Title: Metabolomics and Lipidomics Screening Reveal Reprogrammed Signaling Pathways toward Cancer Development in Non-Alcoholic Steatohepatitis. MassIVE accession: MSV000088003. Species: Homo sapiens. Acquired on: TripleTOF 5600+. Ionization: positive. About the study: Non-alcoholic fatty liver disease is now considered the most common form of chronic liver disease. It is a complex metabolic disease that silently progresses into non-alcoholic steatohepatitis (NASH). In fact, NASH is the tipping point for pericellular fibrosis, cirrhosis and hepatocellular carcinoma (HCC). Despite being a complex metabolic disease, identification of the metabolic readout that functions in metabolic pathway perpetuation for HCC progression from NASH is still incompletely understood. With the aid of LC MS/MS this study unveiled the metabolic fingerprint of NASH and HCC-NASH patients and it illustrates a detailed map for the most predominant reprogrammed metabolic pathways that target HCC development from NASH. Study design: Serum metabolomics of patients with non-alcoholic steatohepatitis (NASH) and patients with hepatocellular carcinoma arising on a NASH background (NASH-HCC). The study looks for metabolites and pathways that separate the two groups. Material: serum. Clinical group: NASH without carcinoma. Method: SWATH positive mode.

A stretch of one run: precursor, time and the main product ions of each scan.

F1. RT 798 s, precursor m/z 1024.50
m/z 366.1417[33%] 657.2397[26%] 1005.2534[37%] 1006.1487[29%] 1006.7064[46%] 1006.8487[46%] 1007.5184[37%] 1007.7546[21%] 1008.0244[23%] 1008.1556[100%] 1008.8018[33%] 1009.6027[41%] 1009.7236[22%] 1009.8799[35%] 1011.0823[41%] 1013.8525[23%] 1014.0988[26%] 1016.2239[21%]

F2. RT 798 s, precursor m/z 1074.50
m/z 204.0886[76%] 366.1396[100%] 657.2322[99%] 1050.9458[61%] 1051.3331[59%] 1051.6790[76%] 1053.0010[78%] 1053.5569[74%] 1054.4147[59%] 1054.6440[60%] 1055.6021[65%] 1063.0847[61%] 1064.0737[59%]

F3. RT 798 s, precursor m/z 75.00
m/z 53.0014[13%] 56.0484[15%] 59.0484[100%] 60.0802[5%] 61.0266[6%] 69.0448[21%] 70.0649[6%] 72.0442[10%]

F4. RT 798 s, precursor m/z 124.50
m/z 55.0541[14%] 58.0644[78%] 59.0469[58%] 59.0716[19%] 65.0380[29%] 72.0795[24%] 73.0634[30%] 77.0378[14%] 78.0318[21%] 80.0476[15%] 81.0691[21%] 86.0915[18%] 91.0535[21%] 92.0428[13%] 103.0527[13%] 105.0681[18%] 118.0854[100%] 121.0254[31%]

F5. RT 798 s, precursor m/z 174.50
m/z 55.0544[31%] 77.0400[31%] 84.9626[48%] 91.0536[39%] 93.0637[54%] 105.0701[53%] 123.1192[49%] 135.0452[86%] 149.0236[100%] 155.0822[30%] 156.0921[28%] 158.0965[86%] 162.0905[50%] 163.0417[29%] 163.0812[41%] 165.0725[29%] 169.1251[27%] 172.1073[34%]

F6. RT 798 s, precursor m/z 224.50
m/z 55.0540[44%] 67.0535[57%] 69.0704[34%] 81.0694[64%] 83.0850[25%] 93.0694[23%] 95.0846[95%] 109.1002[62%] 119.0862[22%] 121.0291[25%] 133.1027[41%] 137.0964[20%] 149.0224[74%] 159.0694[26%] 175.1484[100%] 193.1586[68%] 205.1603[36%] 211.1674[39%]

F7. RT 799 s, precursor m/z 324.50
m/z 112.8938[55%] 179.1041[100%] 197.9268[39%] 253.0972[41%] 259.1707[51%] 275.2029[71%] 277.2003[41%] 283.1772[72%] 293.1995[58%] 303.1442[40%] 309.1969[56%] 311.2317[45%] 314.1306[55%] 316.2463[49%] 317.1175[41%] 318.2787[81%] 319.2766[44%] 320.3019[48%]

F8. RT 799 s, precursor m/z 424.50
m/z 133.0953[58%] 149.0246[41%] 207.0346[32%] 233.1401[45%] 295.1031[46%] 385.1497[43%] 401.1311[40%] 401.2152[53%] 406.1068[32%] 407.1758[29%] 409.2097[51%] 410.1457[41%] 413.2670[35%] 414.3020[100%] 415.3074[94%] 416.3129[43%] 419.1714[47%] 421.2346[49%]

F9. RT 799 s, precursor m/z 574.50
m/z 550.2786[55%] 551.2849[92%] 552.2853[55%] 555.2464[97%] 556.3182[68%] 557.2339[45%] 557.2820[56%] 560.2242[70%] 560.2912[45%] 561.2520[73%] 561.3107[52%] 562.2864[66%] 563.3143[47%] 564.3309[77%] 565.2231[100%] 566.2217[56%] 566.4212[68%] 571.2587[49%]

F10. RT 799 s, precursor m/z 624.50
m/z 221.0798[15%] 281.0484[12%] 355.0695[52%] 357.0699[13%] 397.0792[26%] 397.3080[25%] 413.3019[13%] 415.3171[100%] 416.3153[28%] 433.3315[25%] 434.3300[19%] 451.3326[25%] 591.3543[13%] 603.1837[18%] 607.3216[12%] 610.1797[77%] 611.1815[43%] 612.1754[26%]

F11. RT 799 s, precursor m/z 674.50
m/z 341.0117[6%] 429.0818[9%] 464.2833[9%] 630.2538[6%] 650.3622[7%] 651.3295[10%] 655.2975[7%] 657.2409[21%] 658.3411[9%] 659.3652[7%] 660.3729[11%] 663.3005[13%] 665.3280[100%] 666.3293[46%] 667.3310[13%] 668.3831[18%] 669.3859[8%] 672.3524[6%]

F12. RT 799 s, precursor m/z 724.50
m/z 120.0807[50%] 129.1039[30%] 249.1354[31%] 522.3380[35%] 703.2797[100%] 704.3820[48%] 705.3278[37%] 705.4481[31%] 707.3390[33%] 708.1437[50%] 708.3762[47%] 709.3243[31%] 712.2371[36%] 713.3829[33%] 717.3015[38%] 718.3698[35%] 719.2436[61%] 719.3652[46%]

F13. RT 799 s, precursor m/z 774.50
m/z 70.0650[41%] 86.0962[71%] 120.0805[100%] 129.1022[83%] 130.0647[41%] 159.0924[86%] 540.3630[35%] 684.3604[37%] 758.2269[78%] 758.5645[35%] 759.2235[54%] 759.5724[40%] 760.2848[38%] 762.9041[40%] 763.4070[70%] 767.9159[40%] 770.3857[41%] 770.4817[40%]

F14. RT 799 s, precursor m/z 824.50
m/z 70.0637[45%] 86.0960[77%] 120.0794[100%] 129.1008[90%] 159.0898[93%] 573.3168[43%] 627.3243[45%] 762.8980[53%] 763.3975[60%] 807.4443[45%] 807.7634[48%] 807.8929[50%] 808.0203[39%] 809.2336[60%] 809.3641[47%] 810.1865[57%] 813.4261[38%] 821.4446[41%]

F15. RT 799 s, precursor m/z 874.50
m/z 86.0953[32%] 120.0790[52%] 129.1006[35%] 159.0892[46%] 217.0815[27%] 853.0772[43%] 854.2102[30%] 854.3290[50%] 854.4432[39%] 855.5897[100%] 855.7671[28%] 856.8270[64%] 857.8846[30%] 858.1537[25%] 859.0983[29%] 860.4112[31%] 861.3743[39%] 870.9614[25%]

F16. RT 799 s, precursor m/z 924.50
m/z 120.0791[42%] 129.1009[37%] 204.0861[38%] 366.1384[46%] 657.2313[48%] 907.9473[41%] 909.3751[69%] 909.4488[44%] 910.1456[42%] 910.5069[34%] 910.7256[100%] 911.0466[34%] 911.4886[47%] 912.0364[55%] 912.2351[32%] 912.3813[33%] 914.0256[32%] 914.6819[41%]

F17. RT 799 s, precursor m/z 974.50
m/z 120.0803[39%] 204.0859[41%] 366.1396[68%] 416.2155[47%] 657.2286[84%] 959.5154[32%] 967.5238[43%] 969.0669[34%] 970.5164[92%] 970.6392[49%] 970.7529[34%] 971.3205[32%] 971.4851[47%] 971.8095[33%] 972.0150[100%] 972.1717[73%] 972.8188[64%] 972.9617[33%]

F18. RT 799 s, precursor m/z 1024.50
m/z 366.1386[30%] 1005.1105[26%] 1005.2513[45%] 1006.1164[34%] 1006.6984[83%] 1006.9456[36%] 1007.1489[27%] 1007.5587[26%] 1008.0620[28%] 1008.2501[100%] 1009.0023[45%] 1009.5678[36%] 1009.6623[32%] 1010.8292[34%] 1011.2008[32%] 1011.6556[31%] 1012.4888[39%] 1014.1030[27%]

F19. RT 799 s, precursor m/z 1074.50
m/z 204.0852[58%] 366.1387[97%] 657.2259[100%] 1051.2620[42%] 1051.4412[52%] 1051.6973[48%] 1053.1145[42%] 1054.5984[45%] 1054.8207[54%] 1055.9629[52%] 1069.2350[42%] 1069.5288[51%]

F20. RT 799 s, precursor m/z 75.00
m/z 53.0035[5%] 53.0379[5%] 59.0505[100%] 60.0533[5%] 60.0833[4%] 61.0289[14%] 65.0412[4%] 69.0467[12%] 70.0652[7%]

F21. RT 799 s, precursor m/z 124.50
m/z 58.0652[43%] 59.0478[46%] 59.0723[17%] 65.0387[22%] 70.0613[19%] 72.0801[14%] 73.0642[18%] 77.0383[10%] 80.0266[12%] 81.0680[13%] 93.0358[14%] 93.0589[11%] 106.0631[10%] 107.0621[10%] 114.0892[36%] 118.0848[100%] 121.0285[12%] 121.0840[11%]

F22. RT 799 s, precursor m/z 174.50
m/z 55.0538[69%] 73.0664[68%] 93.0653[77%] 105.0304[78%] 112.8977[64%] 115.0519[76%] 119.0866[66%] 127.0568[83%] 135.0431[86%] 135.0992[73%] 144.0755[92%] 149.0213[100%] 150.0268[67%] 153.1242[74%] 159.0741[65%] 163.1220[77%] 168.0908[70%] 170.0945[78%]

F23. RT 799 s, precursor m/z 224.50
m/z 55.0539[42%] 67.0551[59%] 81.0702[50%] 83.0860[29%] 95.0865[77%] 97.1016[25%] 109.1023[41%] 119.0870[30%] 133.1012[34%] 149.0253[78%] 151.1477[23%] 159.0668[38%] 165.0570[23%] 175.1495[100%] 193.1599[56%] 205.1608[76%] 211.1683[30%] 220.1830[26%]

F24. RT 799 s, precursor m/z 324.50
m/z 98.9812[35%] 112.8931[68%] 114.8905[39%] 133.0863[38%] 155.1103[56%] 179.1059[81%] 275.1986[100%] 283.1763[32%] 288.1217[45%] 291.2128[47%] 297.1390[39%] 316.2467[72%] 317.2347[35%] 318.2749[86%] 319.2155[37%] 319.2819[32%] 320.2951[78%] 321.2926[30%]

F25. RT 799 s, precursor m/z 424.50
m/z 112.8959[27%] 185.1190[26%] 207.0340[24%] 221.0837[23%] 295.1035[31%] 339.2756[26%] 341.0163[24%] 391.2384[22%] 402.2252[32%] 412.2711[19%] 413.1733[20%] 414.3007[91%] 415.2549[20%] 415.3158[100%] 416.3135[54%] 420.3237[32%] 421.1999[28%] 422.2572[21%]

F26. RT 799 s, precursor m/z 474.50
m/z 147.0671[41%] 221.0836[51%] 295.1015[33%] 341.0182[94%] 342.0195[31%] 357.2788[31%] 369.1176[28%] 429.0865[82%] 430.0892[31%] 445.1147[100%] 446.1194[36%] 447.1171[34%] 454.2780[30%] 461.1806[27%] 464.2831[86%] 468.2713[87%] 469.2716[32%] 472.3050[29%]

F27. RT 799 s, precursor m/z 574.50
m/z 359.1248[64%] 381.0963[53%] 511.2022[40%] 529.2210[78%] 550.2927[46%] 551.2247[37%] 552.2263[57%] 553.2391[60%] 554.2676[67%] 556.3006[41%] 557.2182[41%] 560.2314[51%] 563.3071[39%] 565.2316[100%] 565.3027[45%] 566.2391[50%] 567.2408[60%] 569.2593[68%]

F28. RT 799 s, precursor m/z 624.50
m/z 221.0812[15%] 355.0684[41%] 356.0657[16%] 397.0796[18%] 397.3108[22%] 414.3048[17%] 415.3194[100%] 416.3228[29%] 433.3299[35%] 451.3382[23%] 591.3470[12%] 603.1761[14%] 605.2786[13%] 607.2557[12%] 609.3547[15%] 610.1776[67%] 611.1827[30%] 612.1785[28%]

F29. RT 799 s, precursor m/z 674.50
m/z 429.0915[8%] 464.2860[6%] 489.3011[8%] 651.3484[12%] 656.3301[6%] 657.2410[9%] 658.2620[6%] 659.3491[6%] 664.2012[6%] 664.3238[7%] 665.3315[100%] 666.3370[40%] 667.3434[18%] 668.3444[13%] 668.3974[6%] 670.3992[6%] 671.3518[6%] 672.3359[5%]

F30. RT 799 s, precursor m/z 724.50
m/z 120.0801[29%] 159.0895[27%] 645.3210[27%] 684.3787[33%] 701.3633[45%] 703.2864[100%] 704.3041[43%] 705.3225[57%] 706.3207[49%] 707.3272[27%] 714.3132[32%] 716.3903[39%] 717.3380[27%] 718.2634[28%] 719.3865[41%] 720.3527[31%] 721.2059[31%] 721.3616[31%]

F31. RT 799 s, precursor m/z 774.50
m/z 86.0960[57%] 120.0802[100%] 129.1012[63%] 159.0910[79%] 684.3644[39%] 719.3762[46%] 758.2294[66%] 758.5611[72%] 760.5908[60%] 762.7375[40%] 762.8939[57%] 763.3948[55%] 764.3833[38%] 765.3668[44%] 766.3142[37%] 766.5186[38%] 769.3865[37%] 772.4454[50%]

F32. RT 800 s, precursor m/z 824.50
m/z 70.0643[40%] 86.0948[72%] 120.0792[100%] 129.1004[72%] 130.0609[43%] 159.0910[96%] 217.0806[46%] 763.3982[56%] 804.4208[48%] 805.5659[46%] 806.6851[39%] 807.9702[64%] 808.1295[52%] 808.7349[42%] 809.1921[41%] 811.3961[59%] 812.4154[39%] 822.4287[43%]

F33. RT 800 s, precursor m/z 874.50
m/z 86.0948[49%] 120.0795[77%] 129.1011[67%] 159.0914[74%] 853.1485[44%] 853.4069[46%] 854.0046[43%] 854.4083[47%] 855.4962[67%] 855.6454[70%] 856.7070[43%] 856.8610[100%] 857.4923[75%] 857.9467[48%] 858.1391[65%] 859.2726[61%] 859.4739[50%] 864.4910[43%]

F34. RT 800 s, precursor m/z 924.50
m/z 120.0811[44%] 366.1401[39%] 657.2346[33%] 907.5057[36%] 908.1021[60%] 908.3368[35%] 909.4529[57%] 910.0477[36%] 910.5045[47%] 910.6836[100%] 910.8478[54%] 911.7736[41%] 911.9885[59%] 912.1970[53%] 912.4982[51%] 913.2111[39%] 913.3964[42%] 920.0847[31%]

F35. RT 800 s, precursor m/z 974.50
m/z 120.0802[27%] 204.0878[30%] 366.1361[44%] 416.2142[45%] 657.2272[44%] 970.5143[42%] 970.6874[64%] 971.1194[32%] 971.4312[28%] 971.8436[30%] 971.9750[100%] 972.1266[42%] 972.2372[38%] 972.7747[35%] 972.9468[29%]

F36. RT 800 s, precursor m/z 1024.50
m/z 366.1393[51%] 1005.1502[48%] 1005.2793[44%] 1006.7388[62%] 1006.9323[40%] 1007.6585[42%] 1008.0628[42%] 1008.1473[100%] 1008.3013[42%] 1008.9876[43%] 1009.1559[43%] 1009.5150[59%] 1009.6934[45%] 1009.8102[41%] 1009.9795[41%] 1010.3914[44%] 1011.2745[60%] 1012.4997[39%]

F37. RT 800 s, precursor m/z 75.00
m/z 51.0205[4%] 53.0021[17%] 53.0356[5%] 56.0467[5%] 56.9602[5%] 59.0480[100%] 60.0545[18%] 60.0792[4%] 61.0283[13%] 69.0429[16%] 70.0620[10%]

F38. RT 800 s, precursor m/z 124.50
m/z 58.0635[39%] 59.0488[34%] 59.0711[15%] 65.0378[23%] 70.0627[15%] 72.0795[17%] 73.0640[20%] 77.0383[20%] 81.0672[15%] 91.0553[12%] 107.0717[12%] 108.0783[19%] 114.0938[12%] 115.0614[18%] 118.0859[100%] 119.0852[16%] 121.0247[17%] 122.0984[16%]

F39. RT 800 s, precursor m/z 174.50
m/z 67.0557[55%] 77.0405[55%] 79.0533[58%] 84.9613[60%] 93.0675[53%] 105.0704[59%] 107.0611[70%] 112.8972[54%] 119.0852[60%] 135.0441[98%] 141.0769[68%] 149.0264[100%] 152.0625[56%] 157.0882[66%] 161.1022[55%] 164.0507[62%] 169.0797[56%] 172.1035[60%]

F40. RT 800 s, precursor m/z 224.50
m/z 55.0532[42%] 67.0528[48%] 69.0690[28%] 81.0673[53%] 83.0843[33%] 91.0522[22%] 93.0681[25%] 95.0837[94%] 109.0999[55%] 119.0834[33%] 133.0986[43%] 149.0229[78%] 151.1462[25%] 165.0538[23%] 175.1463[100%] 193.1546[86%] 205.1569[80%] 211.1662[61%]

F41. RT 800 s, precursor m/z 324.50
m/z 112.8962[81%] 135.0814[64%] 179.1080[86%] 197.9284[44%] 221.1431[46%] 259.1615[52%] 271.1949[47%] 275.2008[74%] 285.1873[61%] 291.2224[91%] 293.2086[51%] 301.1541[72%] 311.1426[50%] 317.1220[70%] 318.2794[86%] 319.2833[51%] 320.2906[100%] 321.3048[53%]

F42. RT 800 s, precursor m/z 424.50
m/z 114.8924[34%] 185.1164[50%] 203.1790[41%] 207.0298[37%] 221.0867[34%] 281.0607[54%] 282.0757[34%] 299.1445[38%] 401.1671[74%] 409.1774[58%] 411.2037[36%] 413.1468[52%] 413.2786[34%] 414.3017[100%] 415.3127[89%] 416.3210[56%] 420.3173[49%] 421.2850[40%]

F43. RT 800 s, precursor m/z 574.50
m/z 359.1215[40%] 529.2010[28%] 551.2507[31%] 551.3172[34%] 552.2897[36%] 553.2601[47%] 555.2678[31%] 557.2383[37%] 557.3102[29%] 559.4786[30%] 561.3035[32%] 563.3026[39%] 564.3450[40%] 565.2320[100%] 566.2366[32%] 569.3090[46%] 570.2929[35%] 571.2547[30%]

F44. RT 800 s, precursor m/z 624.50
m/z 221.0831[10%] 355.0674[40%] 356.0695[14%] 397.0782[31%] 397.3083[21%] 398.3160[11%] 415.3211[100%] 416.3264[33%] 433.3283[38%] 434.3364[10%] 451.3429[18%] 473.3262[11%] 603.1909[23%] 605.2642[15%] 610.1809[48%] 611.1886[26%] 612.1859[29%] 613.1752[13%]

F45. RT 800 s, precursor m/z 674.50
m/z 204.0863[5%] 366.1448[6%] 429.0908[6%] 489.2983[9%] 651.3385[10%] 653.3478[5%] 655.2439[5%] 657.2296[12%] 657.3378[4%] 658.2257[4%] 658.3362[6%] 663.3066[5%] 664.3016[6%] 665.3269[100%] 666.3302[46%] 667.3386[23%] 668.3199[7%] 671.3281[5%]

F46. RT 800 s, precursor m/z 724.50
m/z 120.0785[51%] 129.1006[46%] 159.0907[52%] 512.2005[38%] 529.2902[46%] 627.3527[44%] 684.3516[41%] 701.2350[64%] 702.1041[41%] 702.3636[58%] 703.2924[86%] 703.3257[43%] 705.3062[100%] 706.3078[67%] 709.3351[45%] 711.3586[54%] 719.2345[78%] 721.2291[51%]

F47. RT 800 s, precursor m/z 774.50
m/z 70.0641[43%] 86.0959[68%] 120.0793[100%] 129.1013[62%] 130.0633[35%] 159.0902[97%] 217.0834[39%] 753.3903[34%] 758.2278[35%] 758.5490[41%] 759.2123[44%] 762.9060[39%] 763.4025[46%] 763.9075[34%] 764.4188[50%] 765.7795[31%] 767.4664[30%] 767.8981[30%]

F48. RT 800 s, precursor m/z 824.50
m/z 70.0640[40%] 86.0944[58%] 120.0792[95%] 129.1020[86%] 159.0917[100%] 217.0810[48%] 632.3496[38%] 762.9019[66%] 803.3334[39%] 805.4144[43%] 806.7875[54%] 806.9416[38%] 807.9264[58%] 811.4367[62%] 813.4261[55%] 813.8464[46%] 817.4276[47%] 819.4058[40%]

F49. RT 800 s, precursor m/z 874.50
m/z 86.0967[69%] 120.0807[99%] 129.1021[94%] 159.0892[100%] 763.3967[51%] 854.1751[55%] 854.2842[78%] 855.5148[83%] 856.1990[52%] 856.3353[60%] 856.5342[54%] 856.8140[61%] 856.9492[90%] 857.9481[79%] 858.1401[69%] 861.1708[59%] 864.4474[78%] 870.4566[66%]

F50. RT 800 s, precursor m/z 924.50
m/z 120.0803[50%] 129.1021[42%] 366.1372[56%] 908.0220[50%] 909.2549[76%] 909.4535[98%] 910.5206[43%] 910.6409[42%] 910.8658[61%] 911.4962[42%] 911.6494[72%] 912.0056[45%] 912.0947[45%] 912.4616[42%] 913.4092[100%] 914.5526[48%] 914.8351[43%] 917.4688[64%]

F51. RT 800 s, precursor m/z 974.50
m/z 120.0797[27%] 204.0847[37%] 366.1375[41%] 416.2111[40%] 657.2354[34%] 966.0317[26%] 969.3473[25%] 970.2090[25%] 970.5509[49%] 970.7001[60%] 971.2305[31%] 971.5376[30%] 971.8395[38%] 971.9612[100%] 972.1135[38%] 972.2193[38%] 972.8732[57%]

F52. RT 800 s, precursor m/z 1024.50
m/z 366.1410[48%] 657.2316[56%] 1005.2521[54%] 1006.0630[38%] 1006.5983[57%] 1006.7385[70%] 1007.0616[43%] 1007.3648[42%] 1007.6281[48%] 1008.0502[80%] 1008.1846[52%] 1008.3295[65%] 1009.6088[100%] 1011.0049[82%] 1011.2372[54%] 1011.7646[39%] 1012.5396[57%] 1013.2914[38%]

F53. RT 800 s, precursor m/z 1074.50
m/z 204.0873[59%] 366.1429[100%] 657.2360[97%] 1051.5319[66%] 1051.9833[63%] 1052.1774[50%] 1053.0317[45%] 1053.5002[46%] 1054.3037[54%] 1065.6737[44%] 1070.3677[43%]

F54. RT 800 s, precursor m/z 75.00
m/z 53.0012[12%] 55.0531[7%] 58.0629[4%] 59.0505[100%] 60.0424[13%] 60.0823[4%] 61.0380[19%] 65.0377[5%] 69.0447[15%] 72.0784[6%]

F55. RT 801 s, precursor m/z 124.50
m/z 55.0561[13%] 58.0659[68%] 59.0501[30%] 59.0721[12%] 65.0383[23%] 73.0651[15%] 77.0396[20%] 79.0549[9%] 81.0370[11%] 93.0618[15%] 106.0650[25%] 109.0132[20%] 111.0385[9%] 111.0816[12%] 115.0564[11%] 118.0862[100%] 119.0933[13%] 121.1063[13%]

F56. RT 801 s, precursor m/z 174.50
m/z 67.0567[30%] 73.0644[31%] 84.9588[32%] 93.0672[38%] 95.0839[34%] 129.0676[34%] 132.0838[47%] 135.0449[51%] 145.0686[48%] 149.0239[100%] 149.1169[38%] 150.0270[30%] 151.1111[35%] 152.1465[34%] 158.1514[44%] 163.0417[42%] 163.0772[46%] 170.0952[35%]

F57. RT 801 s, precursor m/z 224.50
m/z 55.0546[30%] 67.0541[39%] 69.0691[28%] 81.0699[43%] 83.0846[30%] 93.0697[22%] 95.0848[79%] 109.1013[53%] 119.0859[30%] 133.0983[37%] 149.0224[66%] 151.1469[17%] 159.0645[20%] 175.1476[100%] 178.1202[22%] 193.1588[57%] 205.1572[49%] 211.1691[39%]

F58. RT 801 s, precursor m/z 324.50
m/z 112.8961[72%] 114.8934[38%] 133.0996[36%] 145.1041[32%] 179.1058[100%] 197.9268[39%] 199.1676[38%] 202.0566[34%] 254.1093[34%] 271.1841[32%] 275.2017[93%] 291.2145[46%] 314.1616[55%] 316.2488[42%] 317.1168[52%] 318.2808[67%] 319.1511[38%] 321.1389[40%]

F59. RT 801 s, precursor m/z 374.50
m/z 112.8957[9%] 135.0804[43%] 149.0231[49%] 179.1080[100%] 180.1095[10%] 223.1322[55%] 224.1354[9%] 266.9995[12%] 279.1666[9%] 351.2179[11%] 351.9252[11%] 353.9303[13%] 355.0764[12%] 357.2879[11%] 362.1522[9%] 367.1943[20%] 369.1951[14%] 371.2355[12%]

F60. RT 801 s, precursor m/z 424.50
m/z 185.1221[28%] 213.1652[33%] 221.0849[42%] 295.1017[39%] 341.0169[33%] 367.2327[32%] 401.1544[79%] 407.1808[32%] 409.1858[60%] 411.2237[30%] 412.1974[30%] 413.3121[26%] 414.3018[93%] 415.1652[25%] 415.3161[39%] 416.3150[100%] 417.3067[34%] 421.2089[43%]

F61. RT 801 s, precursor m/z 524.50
m/z 147.0663[22%] 184.0722[18%] 221.0848[17%] 281.0517[100%] 282.0521[30%] 414.2999[24%] 415.0410[21%] 464.2861[41%] 465.2858[19%] 503.1104[34%] 503.2782[18%] 504.1110[29%] 506.2214[25%] 509.2952[29%] 510.3188[96%] 511.3275[26%] 512.3389[44%] 520.1345[18%]

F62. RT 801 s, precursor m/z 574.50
m/z 301.1663[36%] 359.1267[49%] 381.1211[42%] 511.1912[40%] 529.2138[100%] 551.2893[57%] 553.2607[87%] 555.2092[38%] 555.2684[43%] 557.2609[37%] 559.3056[49%] 560.2640[47%] 563.3543[79%] 565.2332[72%] 566.2794[36%] 567.2376[39%] 569.2880[79%] 571.2870[37%]

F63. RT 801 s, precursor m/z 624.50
m/z 221.0883[9%] 355.0706[26%] 356.0721[11%] 397.0783[22%] 397.3114[27%] 398.3212[10%] 414.3071[13%] 415.3213[100%] 416.3239[38%] 417.3284[9%] 433.3297[36%] 451.3407[14%] 591.3585[12%] 610.1803[46%] 611.1867[29%] 612.1911[17%] 613.1871[13%] 615.3264[13%]

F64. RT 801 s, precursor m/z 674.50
m/z 341.0142[5%] 366.1361[5%] 429.0885[6%] 464.2753[6%] 489.2886[10%] 651.3359[21%] 652.3006[5%] 652.3602[7%] 653.3168[7%] 654.3325[8%] 657.2402[12%] 657.3101[5%] 663.2862[5%] 664.3076[12%] 665.3264[100%] 666.3273[48%] 667.3302[19%] 668.3939[10%]

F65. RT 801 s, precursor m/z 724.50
m/z 120.0816[55%] 129.0994[40%] 159.0924[48%] 522.3356[37%] 683.8649[41%] 701.3657[40%] 703.2980[85%] 704.3620[42%] 705.3171[100%] 706.3323[94%] 708.3174[35%] 709.3551[53%] 710.1240[36%] 715.2977[43%] 719.2093[51%] 719.3807[48%] 721.3857[36%] 722.2418[38%]

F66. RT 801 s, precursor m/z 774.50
m/z 70.0644[38%] 86.0959[53%] 120.0798[100%] 129.0986[66%] 159.0896[80%] 217.0804[37%] 684.3622[44%] 758.5688[52%] 759.3707[36%] 759.5793[53%] 760.2216[44%] 760.3649[37%] 762.8920[60%] 763.4120[39%] 763.8985[35%] 766.6799[35%] 768.4303[36%] 772.4503[48%]

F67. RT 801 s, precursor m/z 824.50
m/z 70.0649[35%] 86.0964[51%] 120.0815[100%] 129.1013[56%] 130.0606[33%] 159.0920[77%] 762.9046[50%] 763.4163[37%] 804.4005[31%] 805.5435[41%] 806.6446[33%] 806.7690[36%] 809.3876[34%] 811.6943[32%] 813.4288[31%] 817.4414[31%] 818.4434[35%] 821.4355[31%]

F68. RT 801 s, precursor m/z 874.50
m/z 86.0964[62%] 120.0803[100%] 129.1019[84%] 159.0893[68%] 853.0975[50%] 853.3431[60%] 853.7990[47%] 854.2230[49%] 854.4208[49%] 855.4996[75%] 856.0847[47%] 856.8394[55%] 857.6296[46%] 857.9739[69%] 859.2148[53%] 859.4702[43%] 861.8151[51%] 863.9905[46%]

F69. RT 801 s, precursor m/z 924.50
m/z 120.0796[58%] 129.1007[50%] 204.0854[50%] 366.1395[64%] 863.9966[51%] 908.1349[50%] 909.2550[52%] 909.4501[89%] 909.6888[75%] 910.7526[96%] 911.4779[74%] 911.6949[60%] 911.9568[96%] 912.1024[100%] 912.9493[51%] 913.7881[60%] 914.4136[59%] 916.1323[69%]

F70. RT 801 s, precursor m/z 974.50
m/z 120.0799[39%] 204.0859[38%] 366.1382[67%] 416.2139[73%] 657.2313[52%] 702.3329[40%] 961.0301[39%] 969.8880[54%] 970.5842[86%] 971.1083[40%] 971.2613[39%] 971.4749[43%] 971.9691[100%] 972.0978[73%]

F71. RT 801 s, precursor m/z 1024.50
m/z 366.1377[43%] 657.2322[47%] 1005.1484[32%] 1005.3013[68%] 1006.2714[31%] 1006.6728[42%] 1006.8073[100%] 1007.4774[43%] 1007.6379[35%] 1008.1113[79%] 1008.2913[37%] 1009.5959[49%] 1009.7276[40%] 1010.4505[32%] 1011.0688[42%] 1011.4700[30%] 1012.3835[32%] 1012.5413[45%]

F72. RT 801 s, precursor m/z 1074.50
m/z 204.0848[67%] 366.1388[81%] 657.2415[79%] 1050.7860[53%] 1051.1095[93%] 1051.4408[63%] 1051.5513[92%] 1052.3569[52%] 1053.0430[100%] 1053.8368[59%] 1056.9091[65%] 1063.4644[53%] 1065.5706[55%] 1065.6898[51%]

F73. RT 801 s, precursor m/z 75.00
m/z 51.0248[4%] 52.9997[11%] 53.0372[7%] 56.0483[10%] 58.0298[6%] 59.0482[100%] 60.0502[6%] 60.0782[6%] 61.0290[11%] 61.0413[6%] 65.0375[5%] 69.0437[12%] 70.0619[10%]

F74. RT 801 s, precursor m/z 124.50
m/z 58.0646[27%] 59.0479[46%] 59.0721[28%] 65.0376[26%] 73.0636[40%] 77.0350[17%] 79.0528[22%] 84.9590[14%] 91.0554[14%] 93.0557[24%] 109.0085[15%] 115.0488[13%] 116.0691[14%] 118.0553[14%] 118.0849[100%] 119.0362[16%] 120.0620[20%] 121.0274[31%]
